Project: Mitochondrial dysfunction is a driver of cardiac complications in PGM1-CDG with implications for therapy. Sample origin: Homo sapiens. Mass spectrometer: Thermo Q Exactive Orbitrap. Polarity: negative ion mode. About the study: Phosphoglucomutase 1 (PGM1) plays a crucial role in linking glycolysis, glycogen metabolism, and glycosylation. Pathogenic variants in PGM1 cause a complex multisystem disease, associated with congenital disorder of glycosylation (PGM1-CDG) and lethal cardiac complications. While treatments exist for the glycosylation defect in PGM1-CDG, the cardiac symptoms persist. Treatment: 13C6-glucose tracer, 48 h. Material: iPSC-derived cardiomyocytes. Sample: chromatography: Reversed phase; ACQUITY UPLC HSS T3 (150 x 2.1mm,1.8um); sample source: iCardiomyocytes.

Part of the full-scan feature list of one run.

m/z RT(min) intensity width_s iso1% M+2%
635.142 9.71 3.0e6 13 22 -
272.089 9.71 2.9e6 16 10 -
410.061 9.71 6.3e5 21 - -
288.066 9.71 5.3e5 16 - -
76.521 9.71 4.8e5 16 - -
406.001 9.72 1.4e6 16 - -
362.993 9.72 1.1e6 19 - -
942.221 9.72 4.8e5 10 41 -
338.066 9.73 1.2e6 18 - -
361.995 9.73 9.1e5 18 - -
920.239 9.73 7.1e5 9 - -
418.069 9.73 5.0e5 12 - -
360.122 9.73 1.8e6 19 - -
304.060 9.74 1.7e6 18 12 19
344.031 9.76 5.7e5 18 - -
155.002 9.77 7.2e6 29 - -
122.025 9.77 4.8e6 54 - -
110.985 9.77 4.0e6 18 - -
354.060 9.77 1.5e6 19 11 -
306.069 9.77 1.1e6 5 - -
201.017 9.77 6.0e5 40 - -
146.046 9.78 5.7e6 22 - -
169.062 9.81 5.4e5 197 - -
75.009 9.82 3.0e6 151 - -
216.854 9.82 7.0e5 49 - -
306.085 9.84 6.9e5 6 - -
237.871 9.85 6.9e5 17 - -
119.035 9.86 6.7e6 24 - -
72.993 9.86 1.1e6 41 - -
222.999 9.86 6.8e5 27 - -
102.056 9.86 4.6e5 43 - -
101.024 9.87 4.9e6 46 - -
157.012 9.87 4.6e5 45 - -
160.062 9.88 8.2e6 12 7 -
121.030 9.88 4.3e6 69 - -
300.127 9.88 1.1e6 16 11 -
134.047 9.88 1.0e6 239 - -
234.872 9.88 7.0e5 17 - -
316.978 9.88 5.9e5 19 - -
127.001 9.89 2.1e6 179 - -
346.295 9.89 6.0e5 44 - -
155.002 9.90 9.1e6 20 - -
178.973 9.90 5.3e6 39 3 -
171.030 9.90 1.9e6 36 9 -
238.870 9.90 7.9e5 16 - -
174.947 9.90 7.1e5 15 - -
260.975 9.90 6.8e5 14 - -
271.940 9.90 5.0e5 42 - -
130.944 9.91 1.1e7 25 - -
117.929 9.91 5.0e6 155 - -
140.012 9.91 2.3e6 51 - -
206.968 9.91 1.8e6 32 - -
156.991 9.91 1.2e6 50 - -
240.871 9.91 1.1e6 36 - -
92.035 9.91 1.1e6 149 - -
116.035 9.91 1.0e6 14 - -
98.025 9.91 9.7e5 46 - -
289.033 9.91 7.5e5 20 - -
213.038 9.91 6.6e5 16 - -
114.934 9.92 2.1e6 154 - -
201.025 9.92 1.3e6 99 - -
118.927 9.92 1.3e6 154 - -
317.976 9.92 7.6e5 49 - -
144.967 9.92 6.0e5 14 - -
158.939 9.92 5.6e5 101 - -
161.914 9.99 1.1e7 4 - -
119.947 9.99 5.6e5 20 - -
89.025 10.01 1.3e7 3 - -
103.040 10.01 1.2e7 3 - -
181.947 10.01 1.9e6 22 - -
174.002 10.01 1.4e6 18 - -
188.018 10.01 1.1e6 20 - -
146.966 10.02 9.3e6 10 - -
143.991 10.02 4.9e6 12 - -
97.965 10.02 5.6e5 18 - -
161.914 10.03 1.2e7 5 - -
159.965 10.03 2.3e6 19 - -
237.950 10.04 1.2e6 18 - -
238.948 10.04 4.8e5 18 - -
130.944 10.09 9.1e6 3 - -
171.986 10.10 3.6e6 12 - -
133.992 10.11 1.1e6 16 - -
124.984 10.13 5.8e6 16 - -
161.914 10.14 1.2e7 3 - -
162.914 10.14 1.4e6 12 - -
159.919 10.14 6.8e5 18 - -
103.040 10.15 1.1e7 3 - -
326.192 10.16 3.3e6 16 - -
376.208 10.16 6.3e5 17 - -
143.991 10.17 5.0e6 8 - -
207.878 10.17 5.3e5 19 - -
130.944 10.19 1.0e7 6 - -
162.020 10.19 9.1e5 110 - -
171.986 10.20 5.7e6 5 - -
200.859 10.23 4.9e5 48 - -
229.012 10.25 2.1e6 19 7 -
130.944 10.26 1.1e7 5 - -
169.012 10.26 7.8e6 5 - -
171.986 10.26 6.0e6 3 3 -
130.051 10.26 3.3e6 16 5 -
